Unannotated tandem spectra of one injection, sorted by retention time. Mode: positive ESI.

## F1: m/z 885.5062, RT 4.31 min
134.0908=96|206.0861=107|283.1397=98|343.1555=120|394.2084=109|413.2334=94|508.2503=172|509.2622=81|511.2619=96|633.3176=111|634.3340=178|635.3365=209|636.3448=94|760.4447=283|761.4133=135|882.5164=91|883.4869=555|885.5141=999

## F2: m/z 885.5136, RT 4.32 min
166.0848=75|241.0759=70|343.1673=341|344.1729=84|400.1795=36|502.2936=47|508.2432=87|509.2558=54|510.2575=79|533.2199=39|561.3081=80|635.3447=373|636.3459=127|759.4150=44|760.4245=182|761.4276=85|883.4986=354|885.5146=999

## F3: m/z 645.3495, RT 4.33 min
180.1023=999|181.1053=160|305.1856=284|342.2193=46|500.2216=76|527.3233=93|609.3264=62|627.3371=65|643.3207=185|645.3466=534

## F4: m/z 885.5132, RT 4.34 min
343.1660=174|344.1703=30|376.2084=28|468.2523=44|502.2991=30|508.2396=34|510.2632=85|511.2653=49|561.3015=30|634.3349=30|635.3432=250|636.3521=75|637.3551=36|743.4161=33|760.4351=252|761.4274=112|883.4943=223|885.5106=999

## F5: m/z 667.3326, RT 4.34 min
89.0625=189|124.0736=246|133.0848=428|177.1212=133|180.1052=209|199.1214=199|239.1319=143|243.0807=133|273.1549=129|345.1394=163|457.1926=999|458.1994=179|459.1975=179|608.3238=219|664.2599=129|664.4035=491|665.3896=156|667.3288=461

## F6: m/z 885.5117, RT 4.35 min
343.1664=117|344.1656=44|376.2027=22|468.2514=16|508.2471=21|509.2492=19|510.2618=74|517.3103=20|633.3218=18|635.3445=187|636.3431=69|759.4037=25|760.4269=213|761.4305=72|762.4346=17|882.4778=23|883.4971=134|885.5109=999

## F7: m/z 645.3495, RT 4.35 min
180.1015=999|181.1057=149|292.1207=60|305.1864=182|342.2142=57|435.2110=81|437.2155=41|527.3287=43|627.3450=67|643.3469=46|645.3469=257

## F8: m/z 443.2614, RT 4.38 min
83.0860=200|125.0820=111|126.0907=332|127.0933=100|175.1323=126|205.0136=78|304.1341=87|308.1598=80|343.1601=232|344.1746=111|377.2114=167|380.7129=124|383.6931=78|417.7114=85|427.8184=80|428.2363=78|441.2151=85|443.2586=999

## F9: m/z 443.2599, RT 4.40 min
126.0918=521|128.0845=45|159.1127=51|193.0525=45|210.0794=48|224.1284=55|234.0764=45|285.1317=57|317.1848=63|333.1617=58|335.2340=73|343.1634=173|361.1947=48|376.1952=57|385.2181=54|434.2456=95|441.2371=97|443.2599=999

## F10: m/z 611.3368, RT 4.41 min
89.0616=136|126.0906=63|133.0901=53|148.0775=65|150.0912=401|168.1027=728|169.1079=105|233.1645=93|275.1742=341|276.1806=106|293.1876=911|294.1877=123|301.1541=260|302.1591=120|303.1631=81|468.2422=72|609.3347=190|611.3439=999

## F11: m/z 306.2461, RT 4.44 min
80.0532=71|83.0839=27|99.0817=25|125.1340=26|126.0116=29|135.0778=33|143.0874=31|155.0831=27|175.0322=41|180.0917=47|183.1038=25|205.0743=35|236.1344=35|244.2112=29|287.1468=29|289.0824=38|303.1635=29|306.2426=999

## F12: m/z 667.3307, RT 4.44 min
80.0570=152|89.0617=422|102.0688=308|133.0870=242|177.1121=304|231.1468=207|265.1652=152|363.1509=207|370.1171=142|401.2205=159|457.1894=204|460.1658=166|508.2538=156|549.3058=263|622.0349=156|633.3573=149|663.3984=138|667.3250=999

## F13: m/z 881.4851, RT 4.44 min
283.1442=79|343.1664=648|344.1717=111|376.2005=116|502.2972=81|508.2468=192|509.2506=196|510.2574=309|517.3149=91|561.3092=85|633.3228=115|634.3340=67|635.3424=999|636.3465=353|637.3473=57|759.4270=119|760.4291=823|761.4332=298

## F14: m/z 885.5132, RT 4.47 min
343.1650=176|344.1685=38|376.2039=16|502.2915=17|508.2437=15|509.2484=31|510.2594=58|517.3171=17|561.3054=16|633.3267=17|634.3331=17|635.3442=161|636.3519=85|760.4269=169|761.4287=75|762.4409=20|883.4968=161|885.5132=999

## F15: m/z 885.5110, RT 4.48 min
343.1650=170|344.1677=38|377.2106=15|502.2905=22|508.2442=20|509.2513=26|510.2586=64|511.2664=21|517.3195=20|561.3113=17|635.3456=190|636.3478=57|637.3547=19|760.4275=189|761.4324=78|762.4358=26|883.4971=149|885.5123=999

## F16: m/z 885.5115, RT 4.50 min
343.1652=169|344.1706=49|468.2487=16|508.2455=20|509.2516=28|510.2589=65|517.3163=18|561.3044=19|633.3231=17|634.3350=17|635.3435=161|636.3467=65|759.4210=17|760.4278=160|761.4317=84|762.4363=24|883.4927=132|885.5118=999

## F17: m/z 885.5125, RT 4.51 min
343.1660=155|344.1678=37|376.2023=17|468.2491=24|508.2487=15|509.2516=19|510.2593=66|511.2642=23|561.3063=17|633.3285=14|634.3310=13|635.3441=165|636.3510=53|760.4268=182|761.4340=69|762.4293=14|883.4976=158|885.5115=999

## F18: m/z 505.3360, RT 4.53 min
114.0553=26|126.0876=26|150.0704=26|169.1033=26|177.1078=30|183.0688=30|184.0703=29|210.1170=28|225.1309=26|241.2006=30|324.1899=27|401.2190=28|435.6579=32|453.2590=35|487.2398=28|493.2637=27|503.3922=30|505.3337=999

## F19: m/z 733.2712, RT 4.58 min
155.1028=75|177.1224=80|183.0740=104|193.0505=95|284.1610=80|321.1870=75|345.1678=113|367.7646=80|426.2433=93|430.1176=71|482.2499=86|548.1722=71|585.3579=84|729.4042=73|730.4131=93|731.3792=73|731.4426=75|733.2661=999

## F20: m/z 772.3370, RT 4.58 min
134.0856=108|193.0482=157|297.0389=115|307.1541=100|341.0717=100|344.1575=108|385.0912=901|386.1022=179|387.1014=189|429.1177=394|430.1108=127|561.1963=118|591.3658=108|755.3214=367|756.3194=218|768.4753=122|770.4528=240|772.3419=999

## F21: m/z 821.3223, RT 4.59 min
133.0833=92|209.7813=55|237.0732=81|243.1536=60|256.8978=60|265.1630=55|359.0920=65|387.1053=70|394.2184=55|419.2145=87|569.9547=53|581.3102=61|593.3195=57|732.1589=55|742.4308=73|816.8401=58|818.3889=99|821.3215=999

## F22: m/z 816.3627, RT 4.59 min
89.0590=176|133.0833=151|144.0776=89|177.1151=119|180.1025=131|193.0522=221|325.1313=92|338.8589=99|359.0699=218|385.0901=999|386.1011=310|400.1789=114|429.1211=816|430.1241=183|431.1251=149|473.1487=121|799.3304=114|816.3643=791

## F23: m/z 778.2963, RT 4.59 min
103.0502=173|128.0694=138|143.8766=148|193.0499=163|215.0308=158|237.0779=376|275.1749=143|285.1568=163|294.2045=198|421.3943=193|425.2548=138|466.2597=173|504.2554=193|517.2172=143|550.2560=163|649.3046=158|657.2607=168|778.3016=999

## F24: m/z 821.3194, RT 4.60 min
97.1058=56|148.0773=55|162.0939=55|180.1024=52|193.0519=90|215.0343=62|237.0720=50|333.1950=52|385.0949=48|386.0975=162|387.0954=120|429.1191=71|430.1292=54|473.1485=48|510.7636=64|818.4010=51|819.0629=48|821.3203=999

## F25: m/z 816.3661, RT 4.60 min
89.0605=298|133.0851=334|177.1113=461|193.0552=404|194.0547=147|341.0627=184|385.0906=999|386.0976=567|429.1256=322|474.1581=273|481.2536=151|502.2279=159|507.2392=143|517.1696=188|553.2821=163|799.3292=334|813.4313=200|816.3682=734

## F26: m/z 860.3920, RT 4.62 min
133.0871=255|193.0510=426|237.0774=235|254.1099=130|282.1140=165|341.0666=197|360.0779=185|385.0435=124|385.0930=881|386.0989=264|387.2163=134|429.1113=200|430.1260=121|431.2834=239|473.1410=185|649.2492=127|843.3568=302|860.3939=999

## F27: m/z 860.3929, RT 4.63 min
133.0857=146|180.1007=248|193.0483=292|238.1533=108|325.1376=111|385.0865=929|386.0885=120|387.1076=123|427.2361=164|429.1270=152|448.2830=114|473.1368=134|517.1675=114|573.5607=105|574.7598=111|799.2993=117|843.3552=336|860.3855=999

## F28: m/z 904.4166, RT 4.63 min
133.0830=140|193.0488=186|207.1100=140|287.1512=157|341.0742=254|345.1829=229|385.0945=999|386.0912=313|429.1205=910|430.2681=296|431.2902=161|470.2596=390|471.2650=224|497.2271=161|595.3679=165|736.3474=148|902.5063=148|904.4250=690

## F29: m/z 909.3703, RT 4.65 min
174.2060=151|189.0309=103|215.0290=137|303.1735=103|304.1569=144|351.1208=141|392.3235=165|414.2959=110|431.2855=106|458.2409=117|459.6658=158|473.1492=141|614.3792=103|622.0170=161|718.3712=106|881.3702=117|905.4062=103|909.3670=999

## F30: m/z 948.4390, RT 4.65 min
159.0990=228|183.1148=297|341.0766=272|385.0944=999|386.1007=240|388.1089=202|429.1161=841|430.1220=354|473.1443=354|479.1986=202|517.1745=209|570.0976=215|573.2844=316|667.3401=221|728.8992=215|889.7053=247|928.5874=215|948.4407=974

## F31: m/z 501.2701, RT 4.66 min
129.0705=121|147.0632=81|154.0610=97|183.0951=100|184.0755=999|185.0817=88|187.1413=81|307.1521=97|342.1775=123|343.1822=111|345.1970=88|352.6862=86|374.1534=90|415.6770=83|449.0261=93|464.1110=95|481.3168=86|501.2666=306

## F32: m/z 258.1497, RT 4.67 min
118.9205=60|132.0412=47|157.0788=42|158.0724=51|159.0665=77|163.0609=49|172.0744=86|183.0691=55|184.0723=46|186.0554=49|198.0936=91|198.1858=120|199.0955=87|202.0822=44|209.1291=42|246.1277=53|249.0641=44|258.1485=999

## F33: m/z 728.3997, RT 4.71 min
135.0889=65|184.9981=63|303.1768=71|390.2117=63|418.2066=81|465.2300=71|468.2465=115|470.2659=83|478.2414=71|543.2969=178|602.3082=95|603.3127=140|632.3350=61|646.9799=65|658.3692=71|724.4297=65|726.3958=111|728.4011=999

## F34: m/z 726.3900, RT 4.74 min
133.0839=227|177.1150=272|188.1050=323|343.1683=242|476.2148=242|524.2490=222|529.2870=202|541.2812=303|598.2714=207|599.2829=999|600.2878=278|601.3069=288|602.3099=439|603.3024=202|708.3725=247|709.2758=227|724.3668=530|726.3910=934

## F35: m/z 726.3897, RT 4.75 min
166.0876=88|309.1198=96|343.1548=176|344.1648=90|405.1978=96|416.2006=110|418.2258=94|469.2478=123|541.2758=159|584.2850=96|599.2981=198|600.2830=108|601.3064=288|602.2930=233|684.4678=90|724.3668=102|724.4196=102|726.3855=999

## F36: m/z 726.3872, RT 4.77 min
89.0597=185|99.0837=106|150.0889=137|156.0643=120|291.1154=258|343.1737=187|416.1969=263|540.2801=115|543.2880=148|583.2885=123|584.2808=126|598.2729=115|599.2834=291|600.2784=145|602.3165=325|709.3511=118|724.4133=193|726.3860=999

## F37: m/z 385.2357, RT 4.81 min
109.1038=74|119.0871=89|129.0668=69|131.0524=74|139.0768=91|161.0914=132|177.1228=71|181.1022=84|203.1418=112|209.1178=99|213.1271=156|233.1310=106|292.7316=95|314.0734=93|324.2178=74|349.2107=97|383.2937=97|385.2395=999

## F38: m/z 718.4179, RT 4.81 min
282.1229=70|283.1389=86|300.1589=121|301.1583=387|318.8406=74|344.6795=99|362.1665=70|427.2373=85|468.2417=70|520.3152=63|591.3109=108|592.3238=218|593.3293=122|609.7350=67|631.4033=67|715.3592=97|716.4058=189|718.4200=999

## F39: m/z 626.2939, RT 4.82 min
212.9155=75|245.9408=56|247.9315=44|289.9447=49|331.9538=46|343.1688=59|344.1711=73|345.1811=61|470.2674=67|532.1694=77|540.0038=47|541.0037=141|559.0192=55|593.3292=108|595.3464=115|622.0276=118|623.0315=999|624.0328=332

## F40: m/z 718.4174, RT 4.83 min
133.0852=195|146.0928=132|166.0891=94|180.1005=202|221.1422=154|241.1278=113|256.1537=111|263.1174=96|283.1376=94|301.1528=424|303.1731=140|343.1734=176|430.2644=183|533.3068=111|591.3173=397|593.3452=137|716.3978=224|718.4198=999

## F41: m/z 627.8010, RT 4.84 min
166.0876=265|271.1447=228|285.1639=211|343.1625=496|344.1743=563|345.1794=999|407.0930=228|427.0977=322|469.2537=233|470.2661=536|471.2766=230|532.1772=417|535.1733=228|536.1730=218|593.3328=550|595.3480=825|596.3484=250|624.0234=250

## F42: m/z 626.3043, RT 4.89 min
227.9249=48|287.9437=68|343.1660=97|344.1734=92|345.1840=235|346.1812=61|363.1062=51|407.0931=53|409.0919=44|470.2639=189|532.1768=60|541.0106=91|593.3332=68|595.3491=245|596.3565=103|622.0316=109|623.0333=999|624.0317=253

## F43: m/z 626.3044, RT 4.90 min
89.0593=49|124.0815=45|133.0876=53|345.1801=124|407.0921=40|470.2630=86|541.0105=69|593.3358=92|595.3478=282|596.3528=107|597.3459=40|622.0331=63|623.0315=999|624.0342=310

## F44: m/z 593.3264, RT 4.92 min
124.0759=44|138.0905=47|180.1026=999|303.1703=322|304.1721=79|305.1864=123|345.1820=63|468.2473=66|470.2631=66|471.2614=53|590.3572=62

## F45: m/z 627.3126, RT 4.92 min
126.0876=110|271.1429=146|285.1635=138|343.1649=132|344.1730=148|345.1781=533|346.1845=166|407.0927=158|470.2680=349|471.2680=136|532.1804=261|534.1769=116|593.3351=231|595.3496=999|596.3431=254|623.0311=108|624.0312=628|625.0446=123

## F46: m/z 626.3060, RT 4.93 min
285.1599=55|289.9483=45|344.1754=86|345.1808=171|346.1873=57|363.1023=45|407.0933=64|413.9772=52|470.2629=258|471.2672=60|532.1813=94|534.1722=83|541.0109=72|595.3485=345|596.3506=96|623.0321=999|624.0308=252|626.3047=50

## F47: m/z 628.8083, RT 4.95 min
166.0865=130|180.1015=149|285.1595=141|344.1756=131|345.1815=806|346.1823=157|365.1082=170|409.0908=153|425.0994=171|470.2627=696|471.2702=220|532.1831=345|533.1816=264|534.1783=217|535.1827=120|536.1753=127|595.3517=999|596.3512=458

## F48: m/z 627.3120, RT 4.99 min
285.1567=119|345.1839=365|347.0731=100|365.1058=106|407.0968=191|411.0893=111|425.1073=204|470.2641=765|471.2620=199|532.1832=219|533.1796=101|534.1743=190|536.1788=210|595.3491=999|596.3464=246|624.0363=648|625.0304=137|625.3484=137

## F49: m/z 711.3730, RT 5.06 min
283.1422=121|308.0976=99|343.1673=299|383.1824=104|384.1597=109|387.1726=96|401.1812=281|443.2007=294|459.1968=113|461.2059=545|462.2096=192|489.1608=96|526.2731=111|568.2829=148|586.2888=525|587.2958=252|708.3852=104|711.3734=999

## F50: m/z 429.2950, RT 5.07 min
97.1025=480|125.0957=538|133.0651=653|135.0831=480|148.0805=500|151.1136=807|153.1242=500|197.1365=557|255.2166=673|281.1775=653|293.2280=538|305.2206=634|323.1651=692|326.0751=615|347.1701=538|377.2531=557|395.2952=922|427.2574=999

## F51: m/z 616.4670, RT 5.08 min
125.9888=386|212.9178=407|225.9307=529|227.9273=597|232.9237=386|245.9371=803|247.9346=518|248.9139=639|252.9301=407|269.9385=999|274.9323=481|285.9508=656|287.9490=428|311.9474=629|393.9651=470|478.0145=460|540.0163=782|616.4613=740

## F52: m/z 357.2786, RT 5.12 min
100.0720=103|107.0858=144|123.0801=103|149.1319=138|169.1220=157|215.1749=149|223.1694=133|243.2102=147|247.1683=122|255.1488=109|261.1797=111|287.1995=117|323.2217=103|339.2245=106|339.2805=149|347.8846=128|355.2589=179|357.2810=999

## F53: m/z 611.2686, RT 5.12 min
95.0483=123|109.1000=90|113.0627=115|131.0659=115|160.0810=120|171.1156=200|227.1500=85|229.1568=246|291.2274=150|344.1474=110|431.2097=118|432.2024=104|491.2424=112|492.2237=142|534.2896=107|551.2414=194|552.2449=156|611.2630=999

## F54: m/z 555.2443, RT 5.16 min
89.0623=95|119.0848=130|131.0840=162|144.0751=111|168.0388=92|173.1312=374|193.0518=108|231.2359=116|303.2124=100|391.2855=97|394.2281=89|413.2642=135|436.1987=100|495.2174=349|496.2284=222|553.2125=160|553.2575=366|555.2444=999

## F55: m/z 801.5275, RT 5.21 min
411.2504=999|412.2538=284|413.2654=349|414.2711=82|799.5108=49|801.5290=49

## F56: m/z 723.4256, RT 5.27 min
78.0018=60|161.0939=41|173.0634=41|208.0765=51|224.1607=42|291.1699=62|304.1211=48|333.6740=51|355.2742=62|356.2792=62|411.2485=999|412.2532=245|413.2672=109|427.2149=63|487.2339=44|559.2526=41|667.3235=42|721.3726=61

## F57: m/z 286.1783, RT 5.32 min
88.0759=33|130.0692=43|132.0418=30|147.1153=32|162.0536=34|174.0541=33|176.1494=44|184.0754=105|185.0881=32|198.0929=178|212.1116=46|222.1133=47|227.1870=42|240.1420=94|251.0890=29|268.1731=62|283.1186=32|286.1784=999

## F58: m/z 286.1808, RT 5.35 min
107.0832=31|130.0614=29|159.0692=56|167.0718=76|176.0693=41|182.0990=49|184.0724=128|185.0841=114|198.0905=154|199.0923=69|202.0846=53|226.1248=31|227.1805=31|241.1129=39|244.1470=30|268.1681=60|269.1622=40|286.1809=999

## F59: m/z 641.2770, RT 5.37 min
89.0607=84|91.0555=140|143.0858=113|158.1124=100|159.1406=108|199.1503=430|200.1489=84|210.0992=84|266.1685=95|319.2098=129|407.2120=84|521.2352=87|579.2731=229|581.2582=422|582.2585=155|637.3729=82|639.2981=999|641.2823=917

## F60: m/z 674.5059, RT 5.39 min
99.0861=283|101.0720=199|117.0975=500|131.0709=301|157.1210=199|175.1334=223|189.1186=180|233.1825=247|275.1822=205|343.1920=235|347.1416=180|357.1471=367|359.1558=319|420.1681=180|569.3219=180|657.4712=319|667.7241=187|674.5092=999

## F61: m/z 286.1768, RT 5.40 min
86.0977=41|139.0018=41|145.9644=41|159.0688=132|162.0660=51|163.0430=42|174.0557=44|175.0430=44|183.0699=95|184.0767=159|186.0546=64|198.0910=222|212.0983=42|226.1260=80|240.1289=51|269.2049=42|270.2659=51|286.1790=999

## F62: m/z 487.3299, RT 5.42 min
119.0821=97|163.1534=109|185.1357=89|187.1461=100|220.2184=97|255.1729=100|261.1334=100|268.1846=117|346.1218=100|357.2762=86|364.0783=94|393.0716=92|397.2563=94|437.1852=160|442.1978=280|444.1497=135|484.3409=94|487.3267=999

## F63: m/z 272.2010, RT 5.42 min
139.0851=102|159.0672=132|160.0703=62|168.0803=60|171.1325=50|172.0782=184|181.0997=57|183.9924=55|184.0749=92|209.0645=52|226.2293=45|230.1218=75|241.1253=45|255.2461=77|270.1817=169|270.2432=52|272.2014=999

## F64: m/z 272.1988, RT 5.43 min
129.0556=15|130.0633=28|142.9650=17|159.0652=64|160.0727=22|172.0747=75|173.0705=29|174.0809=18|183.0682=22|184.0772=114|185.0762=56|186.0858=40|198.0923=18|214.1204=25|270.1815=52|272.2002=999

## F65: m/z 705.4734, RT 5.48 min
185.1304=59|199.1501=86|225.1590=79|229.1608=55|241.1978=79|261.1859=76|337.2559=200|338.2564=80|353.9724=65|355.2619=999|356.2612=75|357.2791=753|358.2859=54|373.2746=635|374.2502=54|374.2764=100|375.2765=100|413.2682=75

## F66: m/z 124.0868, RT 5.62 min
99.9496=44|124.0874=999

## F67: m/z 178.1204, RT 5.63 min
118.0527=54|119.0501=245|152.9836=103|178.1225=999

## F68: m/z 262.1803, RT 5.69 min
78.9516=62|131.0834=36|132.0564=41|145.8511=79|162.0639=75|173.0859=43|174.0869=86|201.1108=47|214.1208=146|229.1429=394|231.1678=86|244.1704=527|245.1718=51|251.2081=84|252.1403=47|262.1832=999

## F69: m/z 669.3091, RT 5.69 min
131.0879=90|210.1297=69|217.1979=68|227.1765=131|369.1986=102|427.2381=69|429.2164=141|489.2443=119|490.2520=69|547.2838=68|550.2629=66|607.3218=113|608.3097=77|609.2926=206|610.2899=150|622.0317=80|667.3326=648|669.3134=999

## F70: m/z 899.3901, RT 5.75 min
102.0697=95|189.0921=84|234.1399=113|277.1976=105|332.1129=108|338.2205=97|355.0822=89|451.2365=122|479.2425=86|481.1619=108|507.2711=86|540.2592=95|599.2879=100|757.4092=86|839.3728=162|895.4085=89|897.4058=294|899.3945=999

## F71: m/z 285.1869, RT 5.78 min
105.0711=618|121.1031=302|131.9728=460|159.0661=934|160.0711=670|172.0396=368|172.0776=986|173.0785=999|184.0897=421|185.0891=289|198.0889=302|199.0928=315|214.1363=315|225.1641=473|241.1920=355|249.1684=302|268.2972=394|276.8778=434

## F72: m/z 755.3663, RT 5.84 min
90.0569=231|93.0729=319|119.0882=251|141.0750=272|254.2033=278|313.2217=333|455.2393=278|575.2809=258|635.3060=251|664.4140=258|693.3505=666|694.3525=258|695.3264=611|723.8765=245|725.4197=306|752.3420=245|753.3669=999|753.4783=421

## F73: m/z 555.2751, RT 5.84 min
89.0597=208|115.0557=116|133.0934=164|147.1162=89|164.0712=119|177.1294=150|195.1126=92|201.1704=150|299.2687=153|371.1656=92|435.2234=126|443.2867=106|473.3482=106|493.2352=95|496.2659=140|502.7735=130|553.3345=225|555.2794=999

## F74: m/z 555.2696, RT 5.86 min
85.1007=89|133.1004=119|155.0991=113|159.1221=95|199.1239=107|313.2063=92|363.2980=98|434.1060=98|437.2854=104|438.1953=116|439.2676=92|440.3307=92|473.3451=104|487.5594=95|495.2520=159|553.2619=186|553.3542=122|555.2777=999

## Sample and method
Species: Homo sapiens
Instrument: maXis impact HD
Method: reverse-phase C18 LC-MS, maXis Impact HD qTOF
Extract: 90% ethanol-water
Material: stool (fecal swab)
Dataset: American Gut Phase 1 - Metabolomics
